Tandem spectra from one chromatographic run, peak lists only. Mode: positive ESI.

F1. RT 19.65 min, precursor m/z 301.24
strong (>30%): 283.0730 149.1487
medium (5-30%): 284.2241 273.0814 265.0703 255.0336 245.1827 243.1856 241.1251 227.0513 172.8915 112.9475
weak (<5%): 274.1532 271.1853 269.0926 259.1646 258.1245 257.2636 256.2928 247.0771 231.1776 219.1205 217.1537 209.1260 203.1129 201.1944 199.1955 195.1953 187.0244 179.0661 175.0470 161.0547 155.0543 147.0663 144.9710 138.9581

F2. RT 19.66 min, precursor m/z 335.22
strong (>30%): 317.1210
medium (5-30%): 318.1786 299.0780 289.1205 275.2176 271.1770 247.0935 201.0438
weak (<5%): 321.3704 307.0631 305.1127 303.0290 293.2667 291.2868 281.2784 277.1566 273.1973 263.0543 260.8943 259.2049 257.1779 255.0855 253.1245 237.2633 235.1041 229.1987 223.2846 221.2112 207.1402 205.0924 191.0172 190.1405 163.0771 149.0765 123.0587 108.9235

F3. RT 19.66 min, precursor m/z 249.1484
strong (>30%): 231.0659 179.0835 164.9902
medium (5-30%): 232.0895 221.0883 213.2074 207.0745 202.9714 192.9668 188.9987 150.8931
weak (<5%): 204.9168 191.0629 187.0895 177.1647 175.0982 173.0232 160.9597 148.9948 120.9216

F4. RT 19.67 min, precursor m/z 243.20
strong (>30%): 225.0762 207.0853
medium (5-30%): 226.1190 201.2591 197.0548 189.1343 169.1221
weak (<5%): 215.2243 198.9873 183.1526 165.0678 155.0822 143.0539 130.1723

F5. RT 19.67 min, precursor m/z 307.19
strong (>30%): 289.1028
medium (5-30%): 290.2748 288.2439 279.2973 271.0317 262.0895 261.1089 243.1618 219.0527 179.0677
weak (<5%): 275.0336 265.1599 263.0211 253.1051 233.1363 231.1130 229.2517 222.9928 217.1405 205.2389 201.0035 194.9869 193.0870 191.0510 180.0270 175.1435 174.0621 145.1392

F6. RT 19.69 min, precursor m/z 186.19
strong (>30%): 130.0450
medium (5-30%): 167.9945
weak (<5%): 144.0345 126.0042 73.9879

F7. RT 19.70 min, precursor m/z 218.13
strong (>30%): 161.9793 145.9781
medium (5-30%): 200.0621 176.0297 168.0462 164.0554 157.9603 144.0390 134.1072 103.9769
weak (<5%): 203.0389 200.9666 190.2333 188.0994 186.0309 182.1601 176.9393 154.0872 152.1814 125.9730 90.0190 86.1206

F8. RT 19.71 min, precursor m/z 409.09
strong (>30%): 390.9803 281.1743
medium (5-30%): 390.0518 373.1994 365.0941 363.1676 345.1269 293.1705 282.1693 249.2425 231.0660 203.1376 176.8035 169.0542 167.0224 163.0296
weak (<5%): 392.1929 381.2271 378.2712 376.8948 367.4540 362.3839 349.0136 323.0101 317.1353 308.3278 303.0806 302.2227 279.1556 267.1584 263.2454 242.9145 186.8793 175.1506 165.0526 137.1675

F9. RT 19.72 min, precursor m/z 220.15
strong (>30%): 201.9922 184.1087 178.0599 167.0430 164.0443 149.0498 148.0215
medium (5-30%): 205.2060 203.0954 192.0373 147.0435 146.0042 135.9506 128.0684 121.0663 113.9928 107.0965 105.8567 100.0632 97.0192 94.9497 92.9238
weak (<5%): 204.2032 198.9344 189.9275 174.0689 164.9496 163.0539 152.0930 124.9668 123.0863 111.0651 109.0780 108.0634 104.0323 85.9499

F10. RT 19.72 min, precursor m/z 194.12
strong (>30%): 166.0417
medium (5-30%): 179.0336 175.9823 152.9452
weak (<5%): 177.1659 173.0284 152.1340 149.0279 148.1379 138.0177 134.9118

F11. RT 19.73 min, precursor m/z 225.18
strong (>30%): 207.1043
medium (5-30%): 208.1870 197.0330 189.1445 183.9349 183.0816 180.9503 179.0526 169.0415 165.0705 162.9988 151.0156 149.0812 147.1667 136.9879 122.9911 111.0254 108.9342
weak (<5%): 209.9877 193.2236 166.9721 166.0273 164.1453 155.0038 153.0757 141.0174 135.0325 133.0370 125.0037 118.9771 100.0241 95.0905

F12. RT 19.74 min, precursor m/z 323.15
strong (>30%): 305.1293 251.0369
medium (5-30%): 287.1469 277.2487 195.2125
weak (<5%): 306.1289 295.2953 291.1148 281.1758 279.2325 269.2082 263.0714 193.0417

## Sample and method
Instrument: 7T LTQ FT Ultra, Thermo Fisher Scientific
Method: reverse phase LC, positive ESI, FT-ICR
Run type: pooled QC
Data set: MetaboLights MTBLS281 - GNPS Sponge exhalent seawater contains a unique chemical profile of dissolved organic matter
